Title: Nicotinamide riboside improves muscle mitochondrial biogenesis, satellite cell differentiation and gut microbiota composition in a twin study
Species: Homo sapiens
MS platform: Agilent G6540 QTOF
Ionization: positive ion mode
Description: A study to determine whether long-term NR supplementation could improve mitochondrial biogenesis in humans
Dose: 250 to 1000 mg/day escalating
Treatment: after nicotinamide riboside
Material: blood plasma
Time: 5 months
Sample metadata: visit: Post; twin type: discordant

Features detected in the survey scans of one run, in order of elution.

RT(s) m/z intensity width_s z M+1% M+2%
463 538.537 4.9e2 9 - - -
464 198.159 4.7e2 7 - - -
464 453.395 4.4e2 2 - - -
464 540.451 7.0e2 4 - - -
464 408.364 6.9e2 10 - - -
464 181.133 5.6e2 4 - - -
464 311.317 4.9e2 5 - - -
465 378.322 3.9e2 10 - - -
465 439.382 6.9e2 13 - - -
466 139.123 1.0e3 5 - - -
466 166.123 3.8e2 18 - - -
466 385.349 3.7e2 4 - - -
467 123.055 6.4e2 4 - - -
467 349.015 3.9e2 4 - - -
467 133.076 3.8e2 7 - - -
468 384.402 6.2e2 21 - - -
468 208.135 5.7e2 6 - - -
468 322.282 6.0e2 12 - - -
468 172.956 4.5e2 8 - - -
468 157.169 4.3e2 9 - - -
469 229.199 4.9e2 12 - - -
469 212.144 4.7e2 2 - - -
469 413.267 4.0e2 12 - - -
469 184.985 3.8e2 6 - - -
470 168.122 6.4e2 7 - - -
470 124.039 4.3e2 6 - - -
470 273.251 4.0e2 11 - - -
472 707.490 4.2e2 5 - - -
472 340.351 4.1e2 25 - - -
472 226.182 5.2e2 7 - - -
472 147.078 4.5e2 9 - - -
472 90.935 4.1e2 6 - - -
473 141.958 8.7e2 10 - - -
473 103.050 5.0e2 26 - - -
473 496.419 9.0e2 14 - - -
473 664.457 7.4e2 27 - - -
473 129.102 6.6e2 12 - - -
473 571.459 4.7e2 8 - - -
473 377.329 4.2e2 6 - - -
474 167.012 1.0e3 4 - - -
474 195.185 6.0e2 16 - - -
475 244.192 9.8e2 7 - - -
475 243.028 5.4e2 4 - - -
475 139.048 5.4e2 4 - - -
475 214.255 4.3e2 9 - - -
475 147.058 4.1e2 4 - - -
476 584.471 5.0e2 17 - - -
476 316.321 4.1e2 23 - - -
476 350.933 7.4e2 4 - - -
476 336.320 7.2e2 5 - - -
476 262.887 7.0e2 5 - - -
476 145.076 5.6e2 14 - - -
477 263.088 2.3e3 4 - - -
477 382.881 1.3e3 3 - - -
477 366.909 1.0e3 3 - - -
477 675.675 9.0e2 4 1 46 -
477 276.195 8.3e2 8 - - -
477 202.997 7.1e2 6 - - -
477 308.914 7.0e2 4 - - -
477 284.915 6.9e2 2 - - -
477 152.117 6.6e2 3 - - -
477 193.144 6.4e2 4 - - -
477 381.876 6.3e2 3 - - -
477 470.880 5.8e2 2 - - -
477 507.786 5.6e2 3 - - -
477 475.837 5.6e2 3 - - -
478 227.175 7.2e2 24 - - -
478 308.296 6.0e2 16 - - -
478 491.810 3.8e2 2 - - -
478 142.938 1.5e3 7 - - -
478 142.097 6.7e2 24 - - -
478 276.964 4.6e2 4 - - -
478 387.839 4.2e2 5 - - -
478 313.869 4.1e2 4 - - -
479 243.290 4.4e2 8 - - -
479 541.452 3.8e2 12 - - -
480 565.564 6.5e2 6 - - -
480 114.055 4.1e2 16 - - -
481 311.313 5.4e2 10 - - -
481 538.540 3.9e2 16 - - -
481 347.017 7.2e2 7 - - -
481 308.294 5.3e2 6 - - -
481 272.233 3.8e2 7 - - -
482 151.035 7.8e2 6 - - -
482 708.508 6.9e2 31 1 40 -
482 143.117 5.3e2 20 - - -
483 408.366 1.2e3 8 - - -
483 346.010 5.8e2 12 - - -
483 203.064 4.7e2 4 - - -
483 184.985 4.4e2 11 - - -
484 226.180 5.8e2 6 - - -
484 392.288 1.6e3 41 - - -
484 168.122 6.9e2 10 - - -
484 110.008 3.8e2 7 - - -
484 155.118 3.8e2 5 - - -
486 122.054 8.6e2 6 - - -
486 325.201 4.7e2 11 - - -
486 137.071 3.9e2 18 - - -
486 600.471 3.8e2 14 - - -
486 218.977 8.4e2 3 - - -
486 199.131 7.8e2 7 - - -
486 483.409 4.8e2 7 - - -
487 193.143 8.0e2 22 - - -
487 614.488 4.7e2 10 - - -
488 84.959 1.6e3 9 - - -
488 282.906 1.3e3 15 - - -
488 323.933 1.2e3 10 - - -
488 188.918 5.6e2 9 - - -
489 385.902 1.5e3 4 - - -
489 578.793 1.1e3 2 - - -
489 474.833 1.0e3 3 - - -
489 386.864 9.9e2 9 - - -
489 516.820 8.7e2 4 - - -
489 422.833 7.2e2 4 - - -
489 646.779 4.0e2 4 - - -
489 448.834 2.2e3 4 - - -
489 344.876 1.6e3 4 - - -
489 359.903 1.5e3 7 - - -
489 552.789 6.6e2 5 - - -
489 140.917 5.6e2 3 - - -
489 438.802 4.8e2 5 - - -
489 454.848 4.8e2 7 - - -
489 682.750 4.0e2 5 - - -
489 750.733 3.9e2 4 - - -
490 199.136 5.7e2 4 - - -
490 364.959 5.1e2 16 - - -
490 412.859 4.9e2 4 - - -
490 453.890 4.5e2 7 - - -
490 490.817 4.2e2 4 - - -
490 79.990 4.1e2 6 - - -
490 620.779 4.1e2 5 - - -
490 584.754 3.8e2 4 - - -
490 64.016 1.4e3 5 - - -
491 168.016 6.6e2 7 - - -
491 644.492 4.1e2 9 - - -
492 90.935 4.8e2 6 - - -
492 316.322 4.5e2 10 - - -
493 312.363 4.4e2 18 - - -
494 413.265 5.9e2 9 - - -
494 556.445 5.0e2 4 - - -
494 195.185 4.6e2 19 - - -
494 157.170 3.9e2 12 - - -
495 364.342 6.5e2 7 - - -
495 448.839 3.9e2 6 - - -
495 242.221 4.6e2 6 - - -
495 266.222 4.1e2 10 - - -
496 377.326 4.1e2 12 - - -
496 453.400 3.7e2 6 - - -
497 235.000 1.5e3 33 - - -
497 123.055 6.9e2 5 - - -
497 428.338 5.0e2 12 - - -
497 211.002 4.9e2 13 - - -
497 350.891 4.9e2 10 - - -
497 90.934 3.9e2 4 - - -
498 271.916 5.0e2 18 - - -
498 378.321 3.7e2 8 - - -
498 350.895 5.2e2 10 - - -
498 336.322 4.2e2 4 - - -
498 239.149 3.7e2 12 - - -
499 333.300 3.9e2 6 - - -
500 284.295 8.9e2 21 - - -
500 384.403 5.8e2 13 - - -
500 395.357 3.9e2 24 - - -
501 218.980 1.1e3 5 - - -
501 145.076 5.4e2 15 - - -
501 165.112 4.8e2 7 - - -
501 229.200 4.5e2 20 - - -
501 377.326 3.8e2 3 - - -
503 378.980 1.6e3 4 1 17 -
503 181.170 4.8e2 7 - - -
503 225.128 3.9e2 5 - - -
504 503.962 9.3e2 3 - - -
505 237.233 5.8e2 6 - - -
505 483.407 5.2e2 26 - - -
505 115.086 4.0e2 4 - - -
505 658.511 3.9e2 21 - - -
505 322.286 4.9e2 28 - - -
506 435.322 9.9e2 5 - - -
506 261.960 4.4e2 12 - - -
506 239.079 4.1e2 7 - - -
506 527.436 4.0e2 32 - - -
507 193.974 7.4e2 13 - - -
508 218.983 1.1e3 16 - - -
508 340.352 6.3e2 7 - - -
508 469.395 4.0e2 7 - - -
508 177.957 8.1e2 16 - - -
509 395.358 5.1e2 12 - - -
509 226.181 5.1e2 15 - - -
510 565.566 5.1e2 46 - - -
510 203.064 4.5e2 13 - - -
511 111.055 6.1e2 31 - - -
511 600.468 4.5e2 15 - - -
511 413.267 4.4e2 4 - - -
512 136.930 6.3e2 8 - - -
512 336.321 5.9e2 7 - - -
512 584.472 4.4e2 33 - - -
512 325.200 4.1e2 20 - - -
512 395.169 4.0e2 9 - - -
513 408.369 8.1e2 12 - - -
513 226.178 6.4e2 24 - - -
